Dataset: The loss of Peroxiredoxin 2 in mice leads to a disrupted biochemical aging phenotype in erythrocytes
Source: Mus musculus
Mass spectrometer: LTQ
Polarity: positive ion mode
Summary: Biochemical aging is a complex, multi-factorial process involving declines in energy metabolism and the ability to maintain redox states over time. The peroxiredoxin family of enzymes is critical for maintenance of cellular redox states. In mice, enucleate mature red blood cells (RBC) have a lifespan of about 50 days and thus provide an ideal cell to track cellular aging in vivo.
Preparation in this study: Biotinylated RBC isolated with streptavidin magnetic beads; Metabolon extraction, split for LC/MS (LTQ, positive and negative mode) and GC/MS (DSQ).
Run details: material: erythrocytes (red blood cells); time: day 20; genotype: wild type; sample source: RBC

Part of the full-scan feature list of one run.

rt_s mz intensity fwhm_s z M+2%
32 105.0 9.6e4 4 1 -
32 119.0 7.1e4 4 - -
33 151.0 1.2e5 4 - -
34 147.1 1.5e5 3 1 -
36 446.8 8.2e4 4 - -
38 530.6 1.2e5 4 1 21
38 682.6 9.0e4 4 1 -
38 750.5 7.2e4 5 - -
38 190.9 5.3e5 3 1 16
38 462.7 1.6e5 4 - -
38 426.7 1.0e5 4 1 -
38 834.5 7.2e4 3 1 -
38 782.4 6.8e4 3 1 -
38 107.0 8.2e5 4 1 9
38 123.0 4.6e5 3 - -
38 258.9 3.6e5 4 - -
38 242.9 3.0e5 4 - -
38 326.7 3.0e5 4 1 18
38 168.8 2.9e5 4 - -
38 342.7 2.5e5 4 1 22
38 478.7 2.1e5 4 1 24
38 310.8 2.1e5 4 - -
38 274.9 1.9e5 3 1 27
38 410.7 1.8e5 4 1 23
38 494.6 1.7e5 3 1 27
38 152.9 1.7e5 4 - -
38 206.9 1.6e5 3 - -
38 546.6 1.5e5 4 - -
38 630.5 1.5e5 3 1 -
38 614.6 1.4e5 4 1 29
38 562.6 1.2e5 3 1 -
38 698.5 1.2e5 4 - -
38 378.7 1.1e5 4 - -
38 358.7 1.0e5 3 - -
38 598.6 9.6e4 4 1 22
38 766.5 8.6e4 3 1 -
38 578.6 8.2e4 3 - -
38 714.4 7.6e4 3 - -
38 125.0 6.7e4 4 - -
39 189.2 1.3e6 2 - -
39 175.0 6.0e5 4 1 6
39 159.0 2.1e5 5 - -
39 227.0 1.9e5 4 - -
39 236.1 1.2e5 1 1 25
39 294.9 8.0e4 5 - -
39 104.2 6.2e5 2 1 -
39 198.1 7.0e4 2 - -
40 185.1 9.4e4 1 - -
40 121.1 6.7e4 1 - -
40 133.2 6.6e4 2 - -
40 134.1 6.4e4 2 - -
40 147.1 1.6e6 2 - -
40 210.1 3.5e5 2 - -
40 226.1 2.4e5 3 - -
40 99.2 7.9e4 2 - -
40 131.0 6.9e4 4 - -
40 277.0 6.6e4 2 - -
41 285.9 9.6e5 3 1 5
41 258.1 8.7e5 2 1 3
41 285.1 2.1e5 2 - -
41 397.0 9.3e4 3 1 -
41 120.1 7.7e4 2 - -
41 201.3 7.2e4 3 - -
41 148.1 1.6e5 3 - -
41 472.7 6.7e4 3 1 -
41 170.1 4.5e5 2 1 4
41 205.1 3.7e5 4 1 -
41 357.0 3.3e5 2 1 10
41 202.0 1.8e5 2 - -
41 339.1 1.6e5 2 1 7
41 152.1 1.4e5 2 - -
41 356.2 1.4e5 2 - -
41 374.9 1.2e5 2 1 -
41 188.0 6.9e4 2 - -
41 219.9 6.7e4 2 1 -
42 118.1 4.3e5 2 1 -
42 176.1 2.0e5 2 1 -
44 132.1 4.5e5 2 - -
44 374.2 7.5e4 4 - -
46 116.1 2.3e5 2 - -
47 457.1 1.9e5 3 1 -
48 230.1 3.6e5 3 1 6
54 306.1 1.6e5 2 1 4
54 160.1 3.2e5 2 1 -
56 276.1 9.6e4 2 1 -
61 118.1 1.4e5 2 - -
63 204.1 4.3e5 2 - -
65 338.8 2.2e5 2 1 5
66 170.0 8.1e6 2 1 1
66 348.1 7.8e5 2 1 2
68 153.1 3.0e7 2 1 4
68 304.8 5.3e5 2 1 -
68 338.1 3.8e5 2 - -
68 304.1 2.4e5 2 - -
69 150.1 4.2e5 2 - -
69 921.8 2.0e5 1 1 26
70 308.1 1.1e7 2 1 6
70 614.8 7.0e5 1 1 18
70 123.1 1.0e5 2 - -
71 137.1 3.4e5 2 - -
74 664.0 1.3e6 2 1 6
75 262.1 1.4e5 2 1 3
76 202.2 3.4e5 2 1 5
78 360.1 2.0e5 2 1 4
78 129.1 7.7e4 3 - -
78 124.1 1.1e6 2 1 -
78 290.1 8.0e5 2 1 -
78 107.1 7.0e5 3 1 1
78 138.9 3.5e5 3 1 -
79 130.1 6.5e4 2 - -
81 186.1 9.2e6 1 1 1
81 613.1 5.2e6 2 1 12
81 185.2 4.0e5 2 - -
81 918.9 2.3e5 1 - -
81 370.9 1.1e5 1 1 6
81 307.2 1.3e7 1 1 1
81 919.9 2.4e5 1 1 -
90 138.2 9.7e4 2 - -
90 135.1 3.5e7 2 1 1
90 268.9 9.9e5 2 1 3
90 268.1 2.0e5 2 - -
90 528.9 8.0e4 2 1 15
91 132.2 2.4e5 2 1 -
97 169.1 1.0e5 4 - -
98 152.1 9.1e4 11 - -
100 168.1 7.7e4 13 - -
100 100.2 6.5e4 2 - -
111 347.0 6.4e5 1 1 2
111 345.9 9.3e4 2 - -
111 174.1 2.0e7 2 1 1
111 172.4 1.5e5 2 - -
111 195.9 1.0e5 66 - -
111 567.9 7.6e4 2 - -
112 173.3 1.3e6 2 - -
112 330.1 8.8e4 2 1 -
112 247.1 1.9e5 2 1 -
113 166.1 8.0e4 2 - -
119 212.0 9.7e4 12 - -
119 225.9 6.9e4 2 1 -
119 195.1 6.9e4 26 - -
122 220.1 8.2e4 2 1 -
133 210.1 1.7e7 2 1 2
133 418.9 1.2e6 2 1 5
134 298.1 7.5e4 2 1 -
135 130.2 8.8e5 8 - -
136 270.1 7.0e4 2 1 -
136 394.4 7.4e4 11 - -
138 131.2 8.6e4 8 - -
149 114.1 2.6e5 2 1 5
150 314.1 7.7e4 2 1 -
155 197.0 1.4e5 2 - -
155 198.0 6.9e4 5 - -
156 169.1 7.2e5 2 - -
156 170.1 1.8e5 2 1 -
156 191.1 1.5e5 2 - -
156 168.2 1.4e5 2 - -
157 185.1 9.4e6 2 1 1
157 368.8 2.1e6 2 1 3
157 201.9 1.6e6 2 1 -
157 207.1 5.0e5 2 1 -
157 184.2 5.0e5 3 - -
157 390.9 3.9e5 2 1 7
157 201.3 2.8e5 3 - -
157 385.3 1.8e5 2 1 4
157 457.1 1.2e5 2 1 12
157 605.9 1.1e5 2 1 12
159 195.9 9.7e4 6 - -
164 200.0 4.1e7 2 1 -
164 202.0 1.2e7 2 1 1
164 398.7 6.8e5 2 1 -
164 400.7 2.6e5 2 1 28
164 593.8 1.6e5 3 1 -
164 595.9 9.3e4 2 1 11
165 595.1 6.4e4 4 - -
169 394.4 7.5e4 5 - -
171 388.2 7.8e4 2 1 9
177 244.0 9.3e6 2 1 -
177 246.0 8.7e6 2 1 1
177 488.6 1.6e5 2 1 -
177 490.6 7.4e4 2 1 4
177 637.6 7.0e4 2 - -
179 197.0 1.0e5 2 - -
179 432.2 7.4e4 2 1 8
180 195.9 1.4e5 34 - -
186 299.1 6.7e5 2 1 12
186 561.1 1.2e5 3 1 -
190 394.4 9.7e4 7 - -
190 454.9 1.0e6 2 1 4
190 239.1 6.2e5 2 1 -
190 449.5 3.8e5 2 1 5
190 561.1 7.8e4 2 1 -
191 234.0 1.6e7 2 1 2
191 217.1 4.0e6 2 1 2
191 275.9 2.4e5 2 1 -
194 442.0 1.1e5 2 1 15
196 327.1 2.4e5 2 1 16
204 151.1 1.1e6 2 1 3
204 173.0 9.4e4 4 - -
212 446.9 7.1e4 3 - -
213 199.0 4.2e6 2 1 2
213 182.1 1.4e6 2 1 3
213 204.1 6.3e5 2 1 -
213 383.9 9.3e4 2 - -
213 198.0 1.6e7 2 - -
213 181.2 5.2e6 2 - -
213 203.1 1.8e6 3 - -
213 136.2 1.8e5 3 - -
213 377.8 1.6e5 2 1 17
213 376.9 1.1e5 2 - -
213 240.0 8.9e4 2 - -
214 180.2 8.9e5 2 - -
214 135.1 7.8e5 4 - -
214 382.9 1.3e5 2 - -
214 360.8 1.0e5 2 - -
214 579.1 8.2e4 2 - -
214 179.2 7.8e4 3 - -
214 197.2 2.2e6 1 - -
214 202.1 1.9e5 3 - -
214 417.3 1.1e5 4 1 27
214 445.8 1.1e5 3 - -
214 464.0 6.9e4 4 1 -
218 173.0 1.2e5 82 - -
226 316.0 1.2e5 2 1 -
227 150.1 1.6e5 5 - -
227 149.0 7.2e4 51 - -
229 254.0 9.6e4 2 1 -
231 394.5 8.1e4 3 - -
234 361.1 1.2e5 2 1 8
235 206.1 9.2e4 2 - -
236 288.2 1.8e5 2 1 5
239 394.4 7.5e4 4 - -
250 342.1 1.3e5 2 1 8
250 195.9 1.5e5 53 - -
251 212.0 1.6e6 2 1 4
251 195.2 2.9e5 2 - -
251 217.1 1.2e5 2 - -
251 254.0 8.7e4 2 - -
251 194.3 7.0e4 2 - -
251 211.3 2.1e5 2 - -
253 278.2 1.1e7 2 1 2
253 591.0 7.2e4 2 1 -
254 450.2 5.8e5 2 1 6
254 455.2 4.9e5 2 1 4
258 394.4 8.4e4 3 - -
263 394.5 6.8e4 5 - -
268 426.1 6.5e4 2 - -
271 470.1 1.6e6 2 1 5
271 475.2 6.2e5 2 1 5
271 453.2 1.3e5 2 - -
274 226.0 1.0e6 2 - -
274 227.0 3.0e5 2 1 -
274 209.1 1.6e5 2 - -
274 231.1 1.1e5 2 - -
274 268.0 8.5e4 2 - -
275 490.0 6.8e5 2 1 6
275 495.1 1.3e5 2 1 7
275 316.3 6.5e4 2 - -
276 390.0 2.0e5 3 - -
276 389.0 1.3e5 2 - -
276 391.0 9.4e4 2 1 22
276 388.1 8.1e4 2 - -
276 514.2 1.3e5 2 1 13
277 394.4 1.0e5 4 - -
277 333.0 8.9e4 2 1 -
277 331.0 2.8e5 2 - -
277 331.9 1.6e5 2 - -
277 314.2 1.2e5 2 - -
277 330.1 9.4e4 2 - -
277 336.2 8.3e4 2 - -
277 426.1 6.9e4 2 1 12
278 268.2 8.4e4 2 - -
279 615.2 3.1e5 2 1 11
281 223.0 3.0e5 2 1 -
282 394.5 7.9e4 3 - -
284 585.3 9.9e4 1 - -
284 586.3 7.0e4 2 - -
284 594.2 1.6e5 2 1 22
284 738.2 8.1e4 1 - -
285 603.0 1.6e5 2 - -
285 604.0 1.3e5 2 1 11
285 484.2 7.8e4 2 1 9
285 749.2 7.6e4 2 1 -
285 599.6 6.8e4 2 1 -
285 760.2 8.1e4 2 1 -
285 620.6 2.4e5 2 - -
285 621.6 1.6e5 1 1 23
285 613.7 9.9e4 2 1 -
285 771.2 9.4e4 2 1 -
286 629.4 2.1e5 2 - -
286 630.3 1.7e5 2 1 -
286 782.2 8.1e4 2 1 -
286 632.2 6.6e4 2 - -
286 638.2 2.5e5 2 - -
286 639.1 2.1e5 3 1 21
286 634.7 1.0e5 2 - -
286 793.2 9.4e4 2 - -
286 528.2 7.8e4 2 1 19
287 647.0 2.5e5 2 - -
287 648.0 2.2e5 2 - -
287 643.6 1.3e5 2 1 -
287 633.3 7.3e4 2 - -
287 649.0 1.5e5 2 1 -
287 652.3 1.3e5 2 1 -
287 550.4 1.2e5 2 - -
287 171.2 9.4e4 2 - -
287 549.5 9.0e4 2 - -
287 816.5 7.1e4 2 - -
287 810.9 6.8e4 2 - -
287 664.7 3.5e5 2 1 -
287 655.9 2.9e5 2 1 -
287 657.8 1.9e5 2 1 -
287 557.7 1.8e5 2 - -
287 666.5 1.7e5 2 1 -
287 556.9 1.3e5 2 - -
287 826.2 1.2e5 2 - -
287 661.1 1.1e5 2 - -
287 158.2 9.2e4 2 - -
287 817.6 8.8e4 2 1 13
287 662.0 8.2e4 2 - -
288 673.5 2.5e5 2 - -
288 674.4 2.1e5 2 - -
288 564.2 1.8e5 2 - -
288 675.5 1.6e5 2 1 -
288 565.0 1.4e5 2 - -
288 670.0 1.3e5 2 - -
288 837.4 1.3e5 2 - -
288 663.1 1.1e5 2 - -
288 682.3 3.2e5 2 - -
288 683.3 2.8e5 2 1 28
288 571.6 2.6e5 2 - -
288 572.5 2.0e5 2 - -
288 573.3 1.8e5 2 - -
288 256.0 1.5e5 3 1 -
288 678.9 1.2e5 2 - -
288 565.6 1.1e5 3 1 -
288 672.0 1.0e5 2 - -
288 244.1 1.0e5 2 - -
288 576.4 9.0e4 2 - -
288 702.1 8.9e4 2 1 -
288 561.6 7.6e4 2 - -
288 668.4 7.4e4 3 - -
289 699.9 3.8e5 2 - -
289 586.4 3.8e5 2 1 -
289 691.1 3.5e5 2 - -
289 692.0 3.1e5 2 1 26
289 579.7 3.1e5 2 1 -
289 696.5 2.0e5 2 - -
289 689.6 1.5e5 2 - -
289 870.2 1.3e5 2 1 -
289 860.5 1.3e5 2 1 -
289 680.7 1.3e5 2 - -
289 687.6 1.2e5 2 - -
289 705.3 1.2e5 2 - -
289 848.2 1.1e5 2 - -
289 694.8 8.7e4 2 - -
289 583.5 8.3e4 2 - -
289 686.2 7.7e4 2 - -
289 569.3 6.7e4 2 - -
289 616.2 1.5e6 2 1 10
289 594.5 3.3e5 2 1 -
289 708.4 3.0e5 2 1 -
289 614.3 1.6e5 2 - -
289 587.9 1.5e5 2 - -
289 705.9 1.4e5 3 - -
289 881.3 1.3e5 2 - -
289 698.4 1.2e5 2 - -
289 595.9 7.0e4 2 - -
289 872.7 6.5e4 2 - -
289 601.8 4.4e5 2 1 -
289 601.0 4.4e5 2 - -
289 593.6 4.3e5 2 - -
289 708.8 3.5e5 2 1 -
289 717.6 3.0e5 2 - -
289 718.5 2.6e5 2 - -
289 710.6 2.3e5 2 1 -
289 719.3 2.1e5 2 1 -
289 605.9 1.7e5 4 1 -
289 448.1 1.4e5 2 1 17
289 714.1 1.3e5 2 - -
289 715.9 1.1e5 2 1 -
289 609.9 1.1e5 4 - -
289 598.0 1.1e5 2 - -
289 894.7 1.0e5 2 - -
289 892.1 9.8e4 2 - -
289 591.8 9.2e4 3 - -
289 597.0 8.9e4 3 - -
289 712.5 8.6e4 2 - -
289 707.2 8.0e4 2 - -
289 903.1 8.0e4 2 - -
289 613.4 7.7e4 5 - -
289 703.7 7.3e4 2 - -
290 608.4 3.9e5 2 - -
290 735.2 3.7e5 2 1 -
290 726.3 3.7e5 2 1 -
290 615.6 3.5e5 2 - -
290 609.3 3.5e5 2 1 20
290 737.0 1.9e5 2 1 -
290 728.1 1.6e5 2 1 -
290 612.7 1.6e5 2 - -
290 731.5 1.5e5 2 - -
